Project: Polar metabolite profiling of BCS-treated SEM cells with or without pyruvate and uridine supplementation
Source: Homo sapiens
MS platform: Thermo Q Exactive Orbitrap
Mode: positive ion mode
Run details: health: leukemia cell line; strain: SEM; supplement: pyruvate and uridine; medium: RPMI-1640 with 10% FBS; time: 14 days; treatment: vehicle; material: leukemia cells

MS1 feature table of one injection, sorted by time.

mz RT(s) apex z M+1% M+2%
297.133 292 3.9e4 - - -
309.125 292 3.8e4 - - -
158.117 294 2.1e5 - - -
150.000 294 1.2e5 - - -
403.003 294 6.4e4 - - -
137.096 294 5.1e4 - - -
368.262 294 4.8e4 - - -
169.122 294 4.0e4 - - -
313.174 294 3.8e4 - - -
280.161 295 7.5e4 - - -
810.001 295 6.3e4 - - -
221.138 295 5.2e4 - - -
227.163 295 5.0e4 - - -
229.154 295 4.3e4 - - -
400.253 295 4.2e4 - - -
871.933 295 3.8e4 - - -
152.128 297 6.3e4 - - -
314.146 297 6.2e4 - - -
421.321 297 5.6e4 - - -
308.278 297 4.3e4 - - -
204.123 297 4.1e4 - - -
354.012 297 4.0e4 - - -
253.179 297 3.6e4 - - -
166.070 297 3.6e4 - - -
149.063 298 1.5e5 - - -
582.022 298 1.1e5 - - -
304.247 298 5.1e4 - - -
293.174 298 4.4e4 - - -
275.164 298 4.0e4 - - -
418.945 300 5.6e4 - - -
112.075 300 4.2e4 - - -
232.100 300 3.8e4 - - -
413.773 301 1.1e5 - - -
166.078 301 6.8e4 - - -
330.006 301 6.0e4 - - -
393.290 301 5.6e4 - - -
215.138 301 5.1e4 - - -
133.086 301 4.2e4 - - -
175.116 303 1.4e5 - - -
546.028 303 5.8e4 - - -
791.959 303 4.9e4 - - -
231.097 304 3.6e5 - - -
83.060 304 2.4e5 - - -
202.107 304 1.5e5 - - -
118.065 304 1.5e5 - - -
131.049 304 1.4e5 - - -
178.117 304 1.0e5 - - -
217.139 304 1.0e5 - - -
195.138 304 6.2e4 - - -
77.038 304 5.1e4 - - -
125.096 304 4.8e4 - - -
207.112 304 4.6e4 - - -
207.159 304 3.6e4 - - -
544.032 306 5.2e5 - - -
413.966 306 4.5e5 - - -
111.081 306 4.1e5 - - -
572.081 306 2.1e5 - - -
124.085 306 1.4e5 - - -
103.054 306 1.4e5 - - -
562.054 306 1.2e5 - - -
91.054 306 7.3e4 - - -
90.218 306 5.5e4 - - -
93.070 306 5.2e4 - - -
269.076 306 5.0e4 - - -
396.960 306 5.0e4 - - -
685.196 306 4.5e4 - - -
158.089 307 2.1e5 - - -
442.035 307 1.6e5 - - -
415.970 307 9.5e4 - - -
381.990 307 8.5e4 - - -
166.079 307 7.9e4 - - -
166.097 307 5.1e4 - - -
261.242 307 4.5e4 - - -
85.074 307 3.7e4 - - -
140.079 308 2.3e5 - - -
176.105 308 1.9e5 - - -
114.072 308 8.7e4 - - -
174.106 308 7.6e4 - - -
152.107 308 5.8e4 - - -
212.100 308 5.1e4 - - -
98.984 308 5.0e4 - - -
294.226 308 4.1e4 - - -
157.060 308 3.9e4 - - -
270.278 308 3.9e4 - - -
156.102 308 3.8e4 - - -
111.080 310 3.7e5 - - -
202.071 310 2.1e5 - - -
201.086 310 1.7e5 - - -
414.220 310 1.5e5 - - -
169.084 310 1.5e5 - - -
199.116 310 1.1e5 - - -
98.077 310 7.3e4 - - -
176.102 310 7.1e4 - - -
239.066 310 7.0e4 - - -
190.086 310 6.8e4 - - -
398.008 310 6.2e4 - - -
397.979 310 6.0e4 - - -
112.039 310 5.9e4 - - -
382.014 310 5.5e4 - - -
189.086 310 5.3e4 - - -
176.051 310 5.1e4 - - -
194.084 310 5.1e4 - - -
428.019 310 4.8e4 - - -
283.078 310 3.7e4 - - -
320.998 311 8.6e4 - - -
830.896 311 7.3e4 - - -
222.122 311 4.7e4 - - -
99.055 311 4.5e4 - - -
200.128 311 4.5e4 - - -
172.141 311 4.4e4 - - -
418.999 311 4.1e4 - - -
368.262 311 3.8e4 - - -
778.963 313 6.3e4 - - -
147.091 313 4.0e4 - - -
156.138 313 3.9e4 - - -
98.984 314 4.9e4 - - -
388.251 314 4.4e4 - - -
191.027 314 3.9e4 - - -
569.170 316 6.0e4 - - -
337.011 316 4.8e4 - - -
171.101 316 4.4e4 - - -
326.252 316 4.0e4 - - -
545.036 317 1.3e5 - - -
270.102 317 5.2e4 - - -
177.054 317 4.5e4 - - -
71.085 317 4.4e4 - - -
151.111 317 4.2e4 - - -
144.174 317 4.0e4 - - -
202.143 317 3.8e4 - - -
173.092 319 3.9e5 - - -
414.049 319 2.2e5 - - -
380.983 319 7.2e4 - - -
537.165 319 6.9e4 - - -
393.289 319 4.9e4 - - -
159.112 319 4.0e4 - - -
293.174 320 3.7e4 - - -
169.018 322 3.8e4 - - -
123.080 323 1.5e5 - - -
140.016 323 1.1e5 - - -
277.200 323 5.2e4 - - -
174.095 323 4.0e4 - - -
414.065 325 7.9e4 - - -
253.179 325 4.7e4 - - -
130.122 325 4.2e4 - - -
810.002 326 7.8e4 - - -
760.951 326 7.2e4 - - -
235.169 326 5.4e4 - - -
267.194 326 4.0e4 - - -
89.996 327 4.7e5 - - -
413.958 327 2.2e5 - - -
122.060 327 3.6e4 - - -
379.970 329 2.9e5 - - -
396.977 329 2.7e5 - - -
610.978 329 6.5e4 - - -
202.016 329 3.9e4 - - -
335.004 329 3.9e4 - - -
792.943 329 3.7e4 - - -
414.227 330 1.9e5 1 17 -
380.962 330 1.7e5 - - -
350.985 330 1.5e5 - - -
116.143 330 1.1e5 - - -
392.982 330 7.9e4 - - -
362.971 330 5.7e4 - - -
353.021 330 4.0e4 - - -
137.096 330 3.8e4 - - -
417.995 332 2.2e5 - - -
144.102 332 8.2e4 - - -
148.096 332 3.6e4 - - -
103.750 333 5.6e4 - - -
395.992 333 5.4e4 - - -
94.065 333 5.0e4 - - -
112.021 333 4.1e4 - - -
428.019 333 4.1e4 - - -
89.996 335 4.4e5 - - -
103.500 335 2.2e5 - - -
413.780 335 2.1e5 - - -
89.995 335 1.6e5 - - -
90.108 335 1.3e5 - - -
397.980 335 5.4e4 - - -
344.225 335 4.4e4 - - -
293.174 335 3.9e4 - - -
197.117 335 3.6e4 - - -
182.190 336 6.7e4 - - -
207.123 336 4.4e4 - - -
107.070 336 4.3e4 - - -
173.128 338 6.3e4 - - -
394.014 339 7.3e4 - - -
214.032 339 5.6e4 - - -
192.086 341 1.4e5 - - -
511.137 341 8.0e4 - - -
91.054 341 6.7e4 - - -
260.076 341 6.6e4 - - -
215.074 341 4.8e4 - - -
258.079 341 4.5e4 - - -
309.125 342 3.3e5 1 19 -
403.003 342 2.1e5 - - -
184.006 342 2.0e5 - - -
398.974 342 2.0e5 - - -
160.042 342 1.4e5 - - -
581.007 342 9.2e4 - - -
